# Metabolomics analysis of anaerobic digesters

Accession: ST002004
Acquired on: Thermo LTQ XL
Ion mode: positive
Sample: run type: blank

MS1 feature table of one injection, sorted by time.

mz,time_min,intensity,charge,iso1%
268.102,15.19,8.8e3,-,-
328.321,15.19,7.4e3,-,-
140.005,15.19,7.3e3,-,-
232.929,15.20,2.0e4,-,-
524.305,15.20,1.4e4,-,-
411.322,15.20,1.3e4,-,-
140.004,15.20,1.2e4,-,-
168.123,15.20,1.0e4,-,-
204.141,15.22,1.5e4,-,-
112.896,15.22,1.4e4,-,-
165.109,15.23,2.6e5,-,-
512.930,15.23,2.1e4,-,-
194.622,15.23,8.5e3,-,-
305.087,15.23,8.1e3,-,-
240.999,15.25,2.6e4,-,-
288.117,15.25,1.4e4,-,-
158.000,15.25,8.4e3,-,-
124.087,15.25,7.9e3,-,-
114.091,15.25,5.3e3,-,-
158.988,15.26,1.9e4,-,-
139.991,15.26,1.3e4,-,-
158.984,15.28,3.6e4,-,-
151.096,15.28,1.5e4,-,-
257.977,15.28,9.9e3,-,-
634.451,15.28,8.2e3,-,-
207.159,15.28,8.0e3,-,-
199.941,15.29,1.1e4,-,-
419.277,15.29,7.8e3,-,-
287.116,15.31,7.3e4,-,-
202.027,15.31,2.3e4,-,-
213.934,15.31,2.2e4,-,-
200.042,15.31,2.1e4,-,-
200.032,15.31,1.8e4,-,-
165.050,15.31,1.1e4,-,-
99.531,15.31,7.5e3,-,-
98.975,15.32,6.0e4,-,-
162.989,15.32,1.1e4,-,-
330.897,15.33,1.6e4,-,-
105.042,15.33,1.1e4,-,-
199.180,15.33,8.2e3,-,-
200.028,15.35,4.0e4,-,-
164.080,15.35,1.5e4,-,-
391.284,15.35,1.3e4,-,-
302.305,15.35,1.1e4,-,-
261.047,15.36,1.4e4,-,-
463.302,15.36,9.7e3,-,-
328.321,15.36,9.7e3,-,-
207.488,15.36,8.5e3,-,-
81.520,15.38,1.9e4,-,-
256.939,15.38,1.5e4,-,-
118.086,15.38,1.3e4,-,-
181.032,15.38,1.1e4,-,-
257.977,15.38,9.5e3,-,-
155.154,15.38,8.0e3,-,-
320.978,15.39,1.6e4,-,-
256.956,15.39,1.2e4,-,-
286.483,15.39,1.0e4,-,-
109.076,15.39,9.0e3,-,-
376.023,15.39,7.6e3,-,-
158.985,15.41,2.4e4,-,-
325.073,15.41,1.6e4,-,-
164.140,15.41,1.6e4,-,-
200.013,15.41,1.4e4,-,-
164.120,15.41,1.2e4,-,-
158.001,15.41,1.1e4,-,-
512.929,15.41,1.1e4,-,-
237.969,15.41,1.1e4,-,-
77.071,15.42,2.2e4,-,-
200.036,15.42,1.1e4,-,-
286.106,15.42,7.3e3,-,-
257.967,15.44,1.6e4,-,-
165.109,15.45,2.2e5,-,-
64.015,15.45,1.8e5,-,-
81.988,15.45,6.4e4,-,-
200.019,15.45,6.2e4,-,-
200.027,15.45,5.2e4,-,-
158.012,15.47,3.4e5,-,-
480.279,15.47,1.5e4,-,-
200.042,15.48,2.6e4,-,-
197.955,15.48,2.2e4,-,-
160.000,15.48,1.1e4,-,-
274.274,15.48,9.2e3,-,-
163.132,15.48,8.8e3,-,-
286.119,15.50,2.3e4,-,-
124.087,15.50,1.1e4,-,-
258.971,15.50,1.1e4,-,-
146.099,15.50,1.0e4,-,-
146.094,15.51,1.7e4,-,-
199.982,15.51,1.4e4,-,-
200.033,15.51,1.4e4,-,-
251.185,15.51,8.4e3,-,-
192.141,15.53,5.5e4,-,-
60.057,15.53,1.5e4,-,-
242.087,15.53,1.4e4,-,-
165.116,15.53,1.3e4,-,-
356.939,15.53,1.1e4,-,-
358.368,15.54,1.1e4,-,-
98.965,15.54,9.1e3,-,-
365.157,15.54,8.2e3,-,-
200.018,15.56,3.0e4,-,-
278.955,15.56,2.3e4,-,-
524.305,15.56,1.4e4,-,-
590.425,15.57,1.6e4,-,-
330.897,15.57,1.5e4,-,-
260.957,15.57,1.1e4,-,-
251.044,15.57,1.0e4,-,-
102.034,15.57,9.3e3,-,-
158.000,15.57,8.0e3,-,-
105.042,15.59,1.1e4,-,-
221.022,15.59,8.6e3,-,-
158.012,15.60,3.0e5,-,-
287.116,15.60,5.8e4,-,-
164.106,15.60,5.4e4,-,-
256.951,15.60,2.8e4,-,-
158.986,15.60,1.8e4,-,-
228.494,15.60,1.3e4,-,-
114.091,15.60,1.2e4,-,-
172.908,15.60,7.9e3,-,-
507.327,15.62,1.1e4,-,-
159.015,15.65,1.2e4,-,-
301.008,15.65,8.8e3,-,-
294.919,15.65,6.2e3,-,-
158.982,15.66,1.5e4,-,-
164.119,15.66,1.4e4,-,-
458.350,15.66,1.3e4,-,-
655.381,15.66,1.1e4,-,-
193.143,15.66,9.9e3,-,-
436.254,15.66,9.1e3,-,-
503.377,15.66,6.4e3,-,-
136.940,15.67,1.9e5,-,-
146.094,15.67,1.4e4,-,-
262.042,15.67,1.1e4,-,-
195.122,15.67,1.0e4,-,-
185.021,15.67,9.3e3,-,-
273.946,15.67,8.6e3,-,-
452.918,15.67,8.5e3,-,-
243.287,15.69,1.2e4,-,-
257.977,15.69,1.1e4,-,-
155.154,15.69,1.1e4,-,-
59.053,15.70,5.2e3,-,-
512.929,15.72,1.1e4,-,-
463.302,15.73,1.4e4,-,-
164.121,15.73,1.1e4,-,-
391.224,15.73,8.8e3,-,-
287.116,15.75,6.3e4,-,-
330.337,15.75,1.3e4,-,-
98.000,15.75,1.0e4,-,-
200.035,15.75,8.6e3,-,-
274.274,15.75,7.4e3,-,-
165.109,15.76,2.1e5,1,8
98.974,15.76,2.4e4,-,-
200.031,15.76,1.8e4,-,-
200.042,15.76,1.2e4,-,-
258.971,15.76,9.5e3,-,-
358.367,15.76,9.0e3,-,-
198.483,15.76,8.4e3,-,-
149.117,15.76,7.1e3,-,-
74.096,15.78,1.2e5,-,-
164.114,15.78,6.2e4,-,-
200.019,15.78,3.8e4,-,-
218.974,15.78,8.3e3,-,-
158.012,15.79,3.0e5,-,-
136.940,15.79,2.1e5,-,-
232.929,15.79,1.2e4,-,-
261.047,15.79,1.2e4,-,-
222.026,15.79,1.1e4,-,-
158.981,15.79,9.1e3,-,-
150.094,15.79,8.6e3,-,-
415.957,15.79,6.9e3,-,-
64.015,15.81,1.7e5,-,-
77.071,15.81,2.1e4,-,-
286.120,15.81,1.5e4,-,-
268.102,15.81,1.2e4,-,-
320.978,15.81,1.2e4,-,-
131.162,15.81,1.2e4,-,-
114.893,15.81,9.1e3,-,-
199.001,15.81,8.4e3,-,-
167.110,15.81,7.5e3,-,-
414.935,15.81,6.8e3,-,-
200.009,15.82,9.0e3,-,-
98.975,15.84,3.8e4,-,-
325.072,15.84,1.4e4,-,-
355.944,15.84,1.3e4,-,-
164.107,15.85,5.6e4,-,-
364.091,15.85,1.4e4,-,-
296.927,15.85,1.1e4,-,-
109.076,15.85,8.7e3,-,-
286.108,15.85,7.9e3,-,-
287.116,15.87,5.6e4,-,-
138.938,15.87,3.7e4,-,-
112.895,15.87,3.4e4,-,-
146.094,15.87,3.0e4,-,-
158.986,15.87,2.5e4,-,-
117.113,15.87,2.2e4,-,-
139.990,15.87,1.9e4,-,-
166.112,15.87,1.9e4,-,-
183.061,15.87,1.9e4,-,-
411.321,15.87,1.9e4,-,-
172.908,15.87,1.7e4,-,-
165.965,15.87,1.7e4,-,-
200.945,15.87,1.7e4,-,-
66.149,15.87,1.6e4,-,-
165.050,15.87,1.5e4,-,-
168.122,15.87,1.5e4,-,-
321.131,15.87,1.5e4,-,-
507.328,15.87,1.4e4,-,-
157.996,15.87,1.4e4,-,-
259.060,15.87,1.4e4,-,-
201.020,15.87,1.3e4,-,-
139.991,15.87,1.3e4,-,-
158.001,15.87,1.2e4,-,-
163.132,15.87,1.2e4,-,-
118.086,15.88,4.4e4,-,-
176.139,15.88,1.8e4,-,-
365.157,15.88,1.0e4,-,-
503.377,15.88,8.3e3,-,-
267.172,15.88,7.8e3,-,-
634.451,15.88,7.0e3,-,-
77.071,15.90,2.5e4,-,-
104.106,15.90,1.6e4,-,-
193.142,15.90,1.0e4,-,-
199.039,15.91,3.0e5,-,-
114.091,15.91,1.4e4,-,-
200.031,15.91,1.2e4,-,-
56.049,15.91,7.5e3,-,-
178.125,15.93,2.0e4,-,-
200.013,15.94,1.4e4,-,-
98.975,15.96,3.4e4,-,-
370.295,15.96,1.9e4,-,-
326.067,15.96,1.7e4,-,-
155.154,15.96,1.3e4,-,-
164.121,15.96,1.3e4,-,-
232.929,15.99,1.3e4,-,-
325.069,15.99,1.0e4,-,-
120.966,16.00,2.7e4,-,-
256.949,16.00,2.1e4,-,-
105.042,16.00,7.0e3,-,-
287.116,16.02,6.1e4,-,-
222.026,16.02,1.0e4,-,-
172.907,16.02,8.1e3,-,-
240.015,16.02,7.5e3,-,-
166.114,16.03,1.1e4,-,-
139.999,16.03,1.1e4,-,-
221.021,16.03,9.2e3,-,-
98.000,16.03,8.7e3,-,-
503.376,16.03,7.3e3,-,-
568.333,16.04,1.1e4,-,-
201.020,16.06,8.2e3,-,-
104.107,16.07,1.3e4,-,-
242.087,16.07,1.1e4,-,-
391.224,16.07,1.1e4,-,-
391.284,16.09,1.2e4,-,-
259.060,16.09,1.0e4,-,-
165.050,16.09,9.3e3,-,-
655.382,16.09,8.9e3,-,-
218.975,16.09,7.3e3,-,-
157.999,16.09,7.0e3,-,-
287.116,16.10,5.6e4,-,-
158.985,16.10,1.9e4,-,-
436.254,16.10,7.6e3,-,-
60.045,16.10,5.8e3,-,-
159.015,16.12,9.0e3,-,-
452.917,16.13,8.7e3,-,-
178.125,16.16,2.2e4,-,-
258.971,16.16,8.2e3,-,-
124.086,16.16,7.5e3,-,-
256.944,16.16,7.0e3,-,-
164.113,16.18,5.1e4,-,-
200.019,16.18,3.7e4,-,-
200.028,16.18,3.2e4,-,-
301.984,16.18,9.9e3,-,-
286.106,16.18,8.7e3,-,-
411.321,16.18,7.5e3,-,-
302.305,16.18,7.0e3,-,-
167.110,16.18,6.4e3,-,-
261.047,16.19,9.8e3,-,-
268.098,16.21,2.5e4,-,-
146.094,16.21,1.7e4,-,-
146.099,16.21,9.5e3,-,-
199.001,16.21,8.9e3,-,-
109.075,16.21,8.3e3,-,-
288.117,16.22,9.7e3,-,-
151.096,16.24,1.5e4,-,-
256.951,16.24,1.3e4,-,-
59.066,16.24,7.9e3,-,-
101.071,16.25,6.0e4,-,-
267.172,16.25,9.7e3,-,-
118.086,16.27,1.6e4,-,-
81.520,16.27,1.5e4,-,-
164.140,16.27,1.1e4,-,-
90.525,16.27,1.1e4,-,-
72.879,16.27,1.1e4,-,-
193.143,16.27,1.0e4,-,-
207.159,16.27,8.6e3,-,-
74.096,16.28,1.4e5,-,-
200.042,16.28,1.2e4,-,-
199.180,16.28,9.7e3,-,-
306.263,16.28,8.9e3,-,-
77.071,16.30,2.9e4,-,-
223.010,16.30,1.1e4,-,-
274.274,16.30,1.1e4,-,-
355.945,16.30,8.7e3,-,-
268.103,16.30,7.9e3,-,-
177.007,16.30,7.6e3,-,-
164.106,16.31,5.0e4,-,-
463.302,16.31,1.2e4,-,-
114.892,16.31,1.1e4,-,-
164.099,16.31,1.1e4,-,-
419.276,16.33,1.6e4,-,-
124.094,16.34,2.9e4,-,-
98.975,16.34,2.1e4,-,-
330.337,16.34,1.2e4,-,-
259.059,16.34,1.2e4,-,-
168.122,16.34,1.1e4,-,-
232.929,16.34,8.6e3,-,-
159.015,16.34,8.3e3,-,-
287.116,16.37,6.7e4,-,-
307.488,16.37,1.7e4,-,-
406.203,16.37,7.9e3,-,-
72.879,16.39,1.1e4,-,-
199.001,16.39,7.7e3,-,-
208.990,16.40,1.0e4,-,-
81.520,16.40,8.4e3,-,-
325.073,16.42,1.6e4,-,-
143.994,16.42,1.2e4,-,-
183.061,16.42,7.9e3,-,-
104.107,16.43,1.5e4,-,-
507.328,16.43,8.9e3,-,-
158.985,16.45,1.9e4,-,-
199.180,16.45,9.8e3,-,-
277.104,16.46,1.1e4,-,-
139.992,16.46,1.0e4,-,-
279.159,16.48,2.6e4,-,-
165.115,16.48,1.0e4,-,-
194.620,16.48,8.2e3,-,-
207.488,16.48,7.8e3,-,-
302.305,16.48,7.7e3,-,-
112.895,16.49,2.8e4,-,-
60.057,16.49,1.3e4,-,-
512.929,16.49,1.1e4,-,-
195.122,16.49,8.4e3,-,-
98.965,16.49,8.0e3,-,-
98.975,16.50,2.9e4,-,-
435.252,16.50,1.8e4,-,-
124.095,16.50,1.7e4,-,-
204.141,16.50,1.2e4,-,-
378.321,16.50,1.0e4,-,-
355.945,16.50,8.6e3,-,-
124.087,16.50,8.0e3,-,-
158.012,16.52,2.0e5,-,-
120.966,16.52,1.9e4,-,-
60.045,16.52,1.6e4,-,-
166.113,16.52,1.5e4,-,-
200.013,16.52,1.2e4,-,-
83.060,16.52,1.2e4,-,-
286.120,16.52,1.0e4,-,-
185.021,16.52,9.4e3,-,-
82.970,16.52,7.5e3,-,-
200.019,16.55,3.7e4,-,-
326.067,16.55,1.6e4,-,-
64.015,16.56,1.9e5,-,-
155.154,16.56,1.2e4,-,-
223.010,16.56,8.6e3,-,-
101.071,16.58,6.0e4,-,-
176.139,16.58,3.2e4,-,-
138.938,16.58,2.0e4,-,-
153.090,16.58,1.6e4,-,-
568.331,16.59,1.3e4,-,-
139.991,16.59,1.2e4,-,-
177.007,16.59,8.2e3,-,-
257.976,16.59,5.8e3,-,-
321.131,16.61,1.1e4,-,-
163.968,16.62,3.1e4,-,-
184.045,16.62,1.6e4,-,-
130.159,16.64,7.8e4,-,-
164.103,16.64,1.9e4,-,-
414.321,16.64,1.7e4,-,-
107.055,16.64,8.5e3,-,-
165.050,16.64,7.9e3,-,-
572.941,16.64,7.5e3,-,-
287.116,16.65,6.7e4,-,-
277.477,16.65,1.3e4,-,-
98.975,16.67,2.2e4,-,-
158.985,16.67,2.1e4,-,-
223.005,16.67,1.1e4,-,-
356.472,16.67,1.1e4,-,-
218.974,16.67,1.1e4,-,-
146.094,16.68,1.3e4,-,-
274.274,16.68,1.2e4,-,-
83.060,16.68,8.4e3,-,-
199.941,16.68,7.2e3,-,-
104.107,16.70,1.5e4,-,-
64.015,16.71,2.0e5,-,-
480.279,16.71,1.7e4,-,-
177.006,16.71,9.8e3,-,-
77.071,16.73,3.1e4,-,-
611.354,16.73,2.0e4,-,-
256.950,16.73,1.1e4,-,-
286.106,16.73,8.4e3,-,-
282.013,16.73,6.4e3,-,-
